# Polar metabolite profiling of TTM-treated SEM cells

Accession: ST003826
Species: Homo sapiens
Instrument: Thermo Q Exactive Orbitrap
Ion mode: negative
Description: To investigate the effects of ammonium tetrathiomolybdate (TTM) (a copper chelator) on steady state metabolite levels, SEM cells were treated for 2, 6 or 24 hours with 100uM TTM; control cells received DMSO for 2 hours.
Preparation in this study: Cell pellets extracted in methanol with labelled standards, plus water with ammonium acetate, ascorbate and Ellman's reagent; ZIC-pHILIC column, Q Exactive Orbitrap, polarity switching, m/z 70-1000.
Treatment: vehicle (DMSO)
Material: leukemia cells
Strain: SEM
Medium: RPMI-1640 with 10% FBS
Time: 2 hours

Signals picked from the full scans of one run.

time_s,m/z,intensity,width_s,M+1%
464,433.078,4.3e5,14,-
464,144.030,4.2e5,20,-
464,137.024,4.2e5,27,-
464,378.084,4.0e5,15,-
464,465.105,3.8e5,7,-
464,332.098,3.5e5,8,-
464,377.089,3.3e5,14,-
464,132.038,3.0e5,7,-
464,112.040,2.8e5,8,-
464,436.077,2.5e5,6,-
465,363.074,1.6e6,10,-
465,219.175,9.9e5,91,-
465,405.084,8.1e5,15,-
465,345.063,7.9e5,14,-
465,141.019,7.2e5,18,-
465,479.084,6.8e5,12,-
465,421.090,6.6e5,6,-
465,153.019,5.1e5,29,-
465,438.105,4.6e5,13,-
465,380.063,4.0e5,9,-
465,200.028,3.9e5,25,-
465,200.056,3.7e5,9,-
465,392.063,3.5e5,7,-
465,330.083,3.5e5,8,-
465,290.088,3.2e5,20,-
465,193.007,2.9e5,24,-
466,154.014,3.2e6,33,-
466,135.036,2.2e6,5,-
466,362.053,1.3e6,13,-
466,351.073,1.3e6,16,-
466,379.069,1.2e6,15,-
466,80.965,1.1e6,46,-
466,287.051,9.7e5,13,-
466,76.970,7.1e5,45,-
466,183.030,6.5e5,20,-
466,165.019,6.2e5,28,-
466,395.063,6.1e5,12,-
466,161.026,5.7e5,10,-
466,260.077,5.2e5,24,-
466,348.055,5.1e5,9,-
466,122.024,3.9e5,21,-
466,85.029,3.9e5,14,-
466,388.985,3.6e5,8,-
466,206.067,2.7e5,9,-
467,364.068,1.2e6,13,-
467,271.066,9.8e5,12,-
467,185.968,6.5e5,14,-
467,378.048,5.1e5,8,-
467,318.082,4.5e5,25,-
467,243.062,4.3e5,15,-
467,458.114,3.4e5,6,-
467,152.995,3.3e5,6,-
468,435.058,6.8e5,13,-
468,359.079,5.4e5,14,-
468,389.053,4.5e5,21,-
468,272.041,4.1e5,18,-
468,89.007,4.1e5,12,-
468,129.055,2.9e5,20,-
468,390.074,2.3e5,9,-
470,333.027,1.6e6,9,-
470,393.083,1.4e6,13,-
470,376.049,1.3e6,10,-
470,465.068,1.0e6,12,-
470,432.106,8.7e5,5,-
470,363.037,7.1e5,14,-
470,312.000,5.6e5,15,-
470,332.030,5.1e5,8,-
470,314.067,4.3e5,8,-
470,419.063,4.1e5,22,-
470,138.968,4.1e5,13,-
470,399.023,3.8e5,10,-
470,116.071,2.9e5,10,-
471,233.047,2.8e6,50,-
471,396.970,1.4e6,40,-
471,315.063,1.3e6,10,28
471,365.053,1.2e6,14,-
471,247.026,1.2e6,17,-
471,394.991,8.3e5,7,-
471,232.050,7.3e5,10,-
471,290.056,6.4e5,7,-
471,463.089,6.0e5,15,-
471,387.037,4.9e5,14,-
471,264.061,4.8e5,14,-
471,407.083,3.9e5,22,-
471,218.066,3.8e5,23,-
471,134.987,3.2e5,8,-
471,199.170,2.8e5,12,-
472,372.073,1.7e6,7,-
472,353.053,1.2e6,9,-
472,133.014,7.0e5,15,-
472,245.077,6.4e5,16,-
472,164.038,5.8e5,8,-
472,123.009,3.8e5,23,-
472,256.235,2.7e5,6,-
473,345.074,2.4e6,14,25
473,311.007,2.2e6,15,-
473,103.005,1.1e6,7,-
473,325.041,6.8e5,15,-
473,356.083,6.7e5,10,-
473,344.078,6.4e5,10,-
